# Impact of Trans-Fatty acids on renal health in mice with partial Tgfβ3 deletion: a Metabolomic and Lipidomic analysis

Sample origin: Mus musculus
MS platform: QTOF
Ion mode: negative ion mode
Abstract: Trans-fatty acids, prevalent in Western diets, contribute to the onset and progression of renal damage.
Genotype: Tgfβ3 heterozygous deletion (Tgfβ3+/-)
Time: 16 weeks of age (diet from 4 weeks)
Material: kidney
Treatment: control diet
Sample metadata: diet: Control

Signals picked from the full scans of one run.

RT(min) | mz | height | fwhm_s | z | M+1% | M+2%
1.77 | 325.185 | 1.3e5 | 15 | 1 | 18 | 5
1.82 | 297.244 | 6.5e3 | 11 | - | - | -
1.90 | 293.180 | 6.2e4 | 6 | 1 | 15 | 4
1.92 | 206.988 | 5.8e3 | 11 | - | - | -
1.97 | 329.030 | 8.8e3 | 158 | - | - | -
1.97 | 555.273 | 5.3e3 | 8 | 1 | 37 | 11
1.99 | 507.273 | 5.2e3 | 8 | 1 | 31 | -
2.05 | 325.185 | 1.3e5 | 7 | 1 | 19 | -
2.05 | 450.263 | 5.8e3 | 7 | 1 | 22 | -
2.14 | 544.268 | 7.1e3 | 19 | 1 | 31 | -
2.14 | 327.233 | 5.1e3 | 8 | 1 | 25 | -
2.15 | 476.279 | 1.1e4 | 7 | - | - | -
2.17 | 500.279 | 8.1e4 | 7 | - | - | -
2.17 | 612.331 | 2.9e4 | 8 | 1 | 33 | -
2.19 | 337.206 | 1.9e4 | 7 | 1 | 22 | -
2.19 | 303.233 | 9.2e3 | 7 | 1 | 21 | -
2.20 | 588.331 | 3.0e4 | 8 | 1 | 31 | -
2.20 | 528.310 | 4.2e3 | 8 | 1 | 30 | -
2.24 | 293.187 | 1.1e4 | 20 | 1 | 18 | -
2.29 | 524.279 | 1.0e5 | 7 | 1 | 27 | 5
2.29 | 592.265 | 4.8e3 | 8 | 1 | 27 | -
2.32 | 381.232 | 1.1e4 | 7 | 1 | 21 | 8
2.34 | 500.280 | 9.7e4 | 7 | 1 | 26 | 5
2.34 | 476.279 | 2.0e4 | 7 | 1 | 27 | 6
2.34 | 568.267 | 4.7e3 | 19 | - | - | -
2.39 | 452.279 | 1.2e4 | 7 | - | - | -
2.40 | 564.332 | 4.2e4 | 11 | 1 | 27 | 6
2.40 | 483.274 | 2.7e4 | 8 | 1 | 24 | 5
2.40 | 425.259 | 6.3e3 | 7 | 1 | 24 | -
2.40 | 504.310 | 6.1e3 | 11 | 1 | 25 | -
2.47 | 339.201 | 6.7e4 | 8 | 1 | 22 | 5
2.47 | 509.289 | 4.6e3 | 9 | 1 | 34 | -
2.57 | 568.326 | 4.4e3 | 8 | 1 | 32 | -
2.59 | 656.378 | 1.4e4 | 10 | 1 | 35 | 10
2.59 | 736.138 | 6.0e3 | 16 | 1 | 56 | -
2.59 | 520.266 | 4.5e3 | 8 | 1 | 28 | -
2.60 | 452.280 | 1.1e5 | 7 | 1 | 21 | 4
2.60 | 496.269 | 2.7e4 | 14 | 1 | 24 | 5
2.60 | 582.341 | 6.7e3 | 7 | 1 | 34 | -
2.62 | 255.233 | 7.1e3 | 13 | 1 | 18 | -
